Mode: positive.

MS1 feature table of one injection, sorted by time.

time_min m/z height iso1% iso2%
2.86 195.934 9.9e0 - -
2.86 110.959 5.1e0 - -
2.87 187.974 5.1e0 - -
2.89 267.916 1.3e1 - -
2.89 110.984 8.1e0 - -
2.89 100.121 3.0e0 - -
2.91 181.933 3.0e0 - -
2.91 371.341 3.0e0 - -
2.92 100.968 2.0e1 - -
2.92 211.447 1.1e1 - -
2.92 102.513 1.0e1 - -
2.94 135.979 1.8e1 - -
2.96 118.970 9.1e0 - -
2.96 153.137 6.6e0 - -
2.96 295.920 6.5e0 - -
2.98 126.982 1.3e1 - -
2.98 158.012 8.0e0 - -
2.99 224.000 1.0e1 - -
2.99 211.440 7.1e0 - -
3.03 142.999 1.7e1 - -
3.03 159.979 1.2e1 - -
3.03 153.970 1.0e1 - -
3.03 155.981 9.1e0 - -
3.06 128.963 1.7e1 - -
3.06 130.977 1.7e1 - -
3.06 100.963 1.6e1 - -
3.06 119.970 1.4e1 - -
3.06 108.971 1.4e1 - -
3.06 382.861 1.2e1 - -
3.09 182.972 1.9e1 - -
3.09 386.865 1.4e1 - -
3.11 108.969 1.9e1 - -
3.11 124.968 9.1e0 - -
3.11 116.978 8.6e0 - -
3.13 143.001 2.1e1 - -
3.15 112.023 6.0e0 - -
3.18 111.028 1.1e1 - -
3.18 113.948 1.0e1 - -
3.20 119.966 1.4e1 - -
3.23 114.965 1.5e1 - -
3.23 153.134 4.1e0 - -
3.25 112.963 1.0e1 - -
3.26 149.941 8.1e0 - -
3.28 158.014 1.1e1 - -
3.32 135.980 1.6e1 - -
3.32 116.978 1.1e1 - -
3.32 126.978 1.1e1 - -
3.33 299.099 8.1e0 - -
3.33 381.858 6.1e0 - -
3.35 178.996 1.4e1 - -
3.35 147.966 6.3e0 - -
3.35 197.942 3.0e0 - -
3.37 141.995 2.0e1 - -
3.37 102.513 1.2e1 - -
3.37 116.956 7.1e0 - -
3.38 313.922 1.1e1 - -
3.38 103.968 1.1e1 - -
3.38 153.141 5.4e0 - -
3.40 119.964 1.9e1 - -
3.40 128.962 1.9e1 - -
3.40 111.025 1.6e1 - -
3.40 185.994 8.1e0 - -
3.43 423.067 2.0e1 - -
3.43 189.059 1.8e1 - -
3.43 145.058 1.4e1 - -
3.43 391.312 1.2e1 - -
3.47 116.970 1.4e1 - -
3.47 147.939 8.0e0 - -
3.49 386.860 8.1e0 - -
3.50 179.003 1.9e1 - -
3.50 153.966 8.1e0 - -
3.50 144.971 7.1e0 - -
3.52 119.968 1.2e1 - -
3.52 124.963 1.1e1 - -
3.52 385.861 1.0e1 - -
3.52 153.135 9.1e0 - -
3.52 108.523 8.1e0 - -
3.52 304.872 6.8e0 - -
3.54 130.076 1.5e1 - -
3.54 112.963 1.1e1 - -
3.55 128.961 1.7e1 - -
3.55 110.982 1.0e1 - -
3.55 298.098 6.1e0 - -
3.57 143.004 2.1e1 - -
3.57 109.977 1.4e1 - -
3.57 234.018 1.1e1 - -
3.59 281.070 1.5e1 - -
3.59 149.939 1.0e1 - -
3.59 128.038 7.1e0 - -
3.59 146.071 6.1e0 - -
3.60 119.966 1.5e1 - -
3.62 103.969 8.8e0 - -
3.62 108.524 8.1e0 - -
3.64 182.977 1.9e1 - -
3.64 156.999 1.5e1 - -
3.64 299.903 5.1e0 - -
3.66 135.983 2.0e1 - -
3.66 100.941 6.8e0 - -
3.66 295.894 6.1e0 - -
3.67 300.881 1.0e1 - -
3.67 161.974 5.4e0 - -
3.69 182.972 2.0e1 - -
3.71 116.979 1.2e1 - -
3.72 113.945 5.1e0 - -
3.72 128.041 5.1e0 - -
3.76 143.000 1.7e1 - -
3.76 153.973 1.0e1 - -
3.76 146.968 6.1e0 - -
3.77 211.440 6.1e0 - -
3.79 184.937 8.1e0 - -
3.81 187.936 1.1e1 - -
3.84 108.968 1.6e1 - -
3.91 114.970 1.8e1 - -
3.91 135.978 1.5e1 - -
3.95 108.523 1.2e1 - -
3.96 111.027 2.1e1 - -
3.96 100.964 1.2e1 - -
3.98 124.971 9.1e0 - -
4.00 158.016 1.1e1 - -
4.01 297.105 1.7e1 - -
4.01 177.064 1.1e1 - -
4.01 153.138 1.0e1 - -
4.03 223.071 1.6e1 - -
4.05 209.167 1.3e1 - -
4.05 110.983 9.6e0 - -
4.06 189.936 6.1e0 - -
4.08 114.980 1.2e1 - -
4.08 128.041 9.1e0 - -
4.10 492.189 1.6e1 - -
4.10 302.875 8.6e0 - -
4.12 111.024 1.4e1 - -
4.12 147.957 1.4e1 - -
4.12 620.309 1.1e1 - -
4.12 236.951 7.1e0 - -
4.12 101.106 6.1e0 - -
4.12 381.871 6.1e0 - -
4.12 250.875 6.1e0 - -
4.13 126.978 1.3e1 - -
4.13 109.977 1.1e1 - -
4.15 187.937 1.2e1 - -
4.15 118.969 1.0e1 - -
4.17 147.053 7.8e0 - -
4.18 143.003 1.6e1 - -
4.18 119.967 1.5e1 - -
4.18 1375.409 1.0e1 - -
4.18 259.866 8.1e0 - -
4.18 211.447 6.1e0 - -
4.20 108.526 7.1e0 - -
4.22 130.974 1.7e1 - -
4.22 102.515 1.1e1 - -
4.23 111.029 1.8e1 - -
4.23 156.982 1.4e1 - -
4.23 185.996 1.4e1 - -
4.23 158.019 1.0e1 - -
4.23 223.083 7.4e0 - -
4.27 189.944 7.1e0 - -
4.30 110.985 9.1e0 - -
4.34 124.970 1.1e1 - -
4.39 182.978 1.9e1 - -
4.39 112.964 1.4e1 - -
4.39 158.013 8.1e0 - -
4.40 135.977 2.0e1 - -
4.40 128.042 6.1e0 - -
4.42 108.523 8.1e0 - -
4.44 181.938 1.6e1 - -
4.44 144.978 9.1e0 - -
4.44 102.014 6.1e0 - -
4.44 1344.412 4.1e0 - -
4.46 109.975 1.2e1 - -
4.46 111.982 6.3e0 - -
4.47 153.969 1.2e1 - -
4.47 267.912 1.2e1 - -
4.47 149.943 8.8e0 - -
4.47 157.000 8.1e0 - -
4.51 186.003 8.1e0 - -
4.52 119.969 1.9e1 - -
4.52 130.978 1.5e1 - -
4.52 380.861 1.3e1 - -
4.52 384.872 1.0e1 - -
4.52 211.446 9.1e0 - -
4.52 596.192 6.1e0 - -
4.52 150.000 4.1e0 - -
4.57 179.000 1.7e1 - -
4.57 223.074 8.7e0 - -
4.57 1181.394 6.1e0 - -
4.59 116.981 1.1e1 - -
4.61 185.936 1.4e1 - -
4.61 128.965 1.2e1 - -
4.63 110.981 1.1e1 - -
4.63 391.304 1.1e1 - -
4.64 112.023 1.9e1 - -
4.64 267.917 1.5e1 - -
4.66 380.859 1.2e1 - -
4.66 109.980 7.6e0 - -
4.68 158.015 1.2e1 - -
4.69 313.922 1.1e1 - -
4.71 124.970 1.0e1 - -
4.73 557.311 1.2e1 - -
4.73 110.986 1.1e1 - -
4.73 126.976 1.0e1 - -
4.74 590.304 1.8e1 - -
4.74 135.983 1.4e1 - -
4.74 185.935 1.0e1 - -
4.76 556.293 1.4e1 - -
4.76 185.999 1.4e1 - -
4.78 182.973 1.8e1 - -
4.78 124.966 1.5e1 - -
4.78 130.972 1.4e1 - -
4.80 179.004 2.1e1 - -
4.80 187.935 1.6e1 - -
4.80 208.953 7.1e0 - -
4.80 291.910 7.1e0 - -
4.81 236.949 1.1e1 - -
4.83 472.103 2.0e1 - -
4.83 145.937 1.7e1 - -
4.83 149.944 1.2e1 - -
4.83 100.095 7.1e0 - -
4.83 236.180 5.1e0 - -
4.86 181.941 1.1e1 - -
4.88 128.959 1.5e1 - -
4.91 383.139 1.9e1 - -
4.91 100.961 1.0e1 - -
4.98 251.201 2.0e1 - -
5.00 109.977 1.0e1 - -
5.00 124.968 1.0e1 - -
5.03 110.985 8.1e0 - -
5.05 187.939 1.8e1 - -
5.05 177.065 6.1e0 - -
5.08 109.973 1.2e1 - -
5.08 127.047 6.1e0 - -
5.10 142.999 1.6e1 - -
5.10 595.191 6.1e0 - -
5.12 102.965 1.1e1 - -
5.15 181.938 1.0e1 - -
5.15 295.909 7.8e0 - -
5.15 293.898 6.1e0 - -
5.15 112.026 6.1e0 - -
5.17 119.967 1.4e1 - -
5.17 301.879 9.1e0 - -
5.19 185.937 1.7e1 - -
5.22 297.102 1.7e1 - -
5.22 100.962 1.7e1 - -
5.22 108.520 8.1e0 - -
5.24 243.897 1.0e1 - -
5.24 146.969 7.1e0 - -
5.25 153.140 1.2e1 - -
5.25 333.853 6.1e0 - -
5.27 102.512 1.3e1 - -
5.27 231.993 1.1e1 - -
5.29 236.187 6.1e0 - -
5.31 111.527 8.1e0 - -
5.31 381.856 4.1e0 - -
5.32 211.438 5.1e0 - -
5.34 149.945 1.6e1 - -
5.34 116.974 1.4e1 - -
5.34 181.935 8.1e0 - -
5.34 103.973 8.1e0 - -
5.37 108.522 1.2e1 - -
5.39 100.967 1.9e1 - -
5.39 839.375 1.1e1 - -
5.41 298.875 1.1e1 - -
5.41 297.888 8.1e0 - -
5.41 155.017 7.1e0 - -
5.44 119.969 2.0e1 - -
5.44 179.000 1.1e1 - -
5.46 109.978 1.5e1 - -
5.46 298.106 6.3e0 - -
5.48 184.940 1.6e1 - -
5.48 108.526 9.3e0 - -
5.49 281.071 1.1e1 - -
5.49 259.880 7.1e0 - -
5.49 101.103 4.4e0 - -
5.53 211.446 1.2e1 - -
5.54 184.933 1.4e1 - -
5.54 158.014 1.2e1 - -
5.54 179.083 7.1e0 - -
5.56 116.974 1.6e1 - -
5.56 301.881 9.5e0 - -
5.56 118.971 9.1e0 - -
5.56 110.961 5.9e0 - -
5.58 155.976 8.9e0 - -
5.59 260.902 8.9e0 - -
5.59 121.966 4.1e0 - -
5.59 150.001 3.0e0 - -
5.61 259.873 7.1e0 - -
5.61 449.796 5.1e0 - -
5.63 110.984 1.1e1 - -
5.63 369.142 8.9e0 - -
5.65 131.980 5.1e0 - -
5.66 142.999 1.8e1 - -
5.66 119.962 1.4e1 - -
5.66 383.854 7.1e0 - -
5.68 128.963 2.0e1 - -
5.68 185.937 1.4e1 - -
5.68 243.903 1.3e1 - -
5.68 157.001 1.1e1 - -
5.70 306.911 6.1e0 - -
5.71 112.961 1.6e1 - -
5.71 153.973 1.4e1 - -
5.71 158.017 1.3e1 - -
5.73 143.001 1.9e1 - -
5.73 144.975 1.2e1 - -
5.76 281.072 1.4e1 - -
5.76 236.956 1.1e1 - -
5.78 181.936 1.4e1 - -
5.78 161.986 7.1e0 - -
5.80 149.946 1.5e1 - -
5.80 368.137 8.4e0 - -
5.80 196.010 7.1e0 - -
5.80 335.077 6.1e0 - -
5.80 106.911 5.1e0 - -
5.82 119.965 1.5e1 - -
5.82 124.965 9.1e0 - -
5.83 118.968 1.2e1 - -
5.83 159.973 8.1e0 - -
5.83 442.800 6.1e0 - -
5.83 293.908 6.1e0 - -
5.85 147.944 1.4e1 - -
5.85 117.939 1.1e1 - -
5.85 303.882 1.0e1 - -
5.87 100.966 1.5e1 - -
5.87 181.940 1.4e1 - -
5.87 391.308 1.0e1 - -
5.88 179.004 1.5e1 - -
5.88 211.443 8.1e0 - -
5.88 183.978 6.1e0 - -
5.90 189.941 1.9e1 - -
5.90 236.182 1.4e1 - -
5.90 302.887 8.1e0 - -
5.92 153.967 1.8e1 - -
5.92 147.966 9.7e0 - -
5.93 102.015 4.1e0 - -
5.95 267.918 1.4e1 - -
5.97 114.979 1.8e1 - -
5.97 116.980 1.3e1 - -
5.97 109.105 3.0e0 - -
5.99 112.964 1.4e1 - -
5.99 250.875 8.6e0 - -
6.00 304.877 1.5e1 - -
6.00 161.984 7.1e0 - -
6.02 159.975 1.4e1 - -
6.02 109.519 6.1e0 - -
6.04 297.104 1.7e1 - -
6.04 183.937 1.2e1 - -
6.04 224.011 1.0e1 - -
6.04 126.975 7.6e0 - -
6.04 146.971 4.1e0 - -
6.05 185.937 1.8e1 - -
6.05 313.923 1.2e1 - -
6.05 108.522 9.1e0 - -
6.05 695.151 5.1e0 - -
6.07 109.976 1.3e1 - -
6.07 170.108 1.3e1 - -
6.07 308.916 4.1e0 - -
6.09 202.140 1.5e1 - -
6.10 184.938 1.6e1 - -
6.10 592.186 7.1e0 - -
6.14 118.972 8.1e0 - -
6.16 153.134 7.6e0 - -
6.17 119.966 1.5e1 - -
6.17 108.522 9.1e0 - -
6.17 244.906 6.1e0 - -
6.17 252.880 6.1e0 - -
6.19 143.004 1.9e1 - -
6.19 158.013 1.3e1 - -
6.19 243.900 1.3e1 - -
6.19 128.039 8.1e0 - -
6.19 127.975 6.8e0 - -
6.19 146.969 5.1e0 - -
6.21 114.982 1.5e1 - -
6.21 124.965 1.1e1 - -
6.21 110.984 8.6e0 - -
6.22 153.968 1.3e1 - -
6.22 155.012 7.1e0 - -
6.24 126.981 1.3e1 - -
6.24 153.140 8.1e0 - -
6.26 103.971 9.3e0 - -
6.27 119.969 1.5e1 - -
6.27 301.881 9.1e0 - -
6.29 298.879 1.3e1 - -
6.29 383.840 5.1e0 - -
6.31 109.973 1.1e1 - -
6.31 296.897 7.1e0 - -
6.33 183.935 1.2e1 - -
6.36 186.003 1.0e1 - -
6.38 109.977 1.4e1 - -
6.38 109.519 5.1e0 - -
6.39 118.971 1.2e1 - -
6.41 304.874 1.7e1 - -
6.41 103.965 8.0e0 - -
6.43 109.977 1.4e1 - -
6.43 302.874 1.1e1 - -
6.43 155.010 1.1e1 - -
6.43 223.075 8.1e0 - -
6.44 179.004 2.0e1 - -
6.44 126.974 1.5e1 - -
6.44 202.437 6.1e0 - -
6.44 255.871 6.1e0 - -
6.48 159.976 1.3e1 - -
6.48 236.949 7.1e0 - -
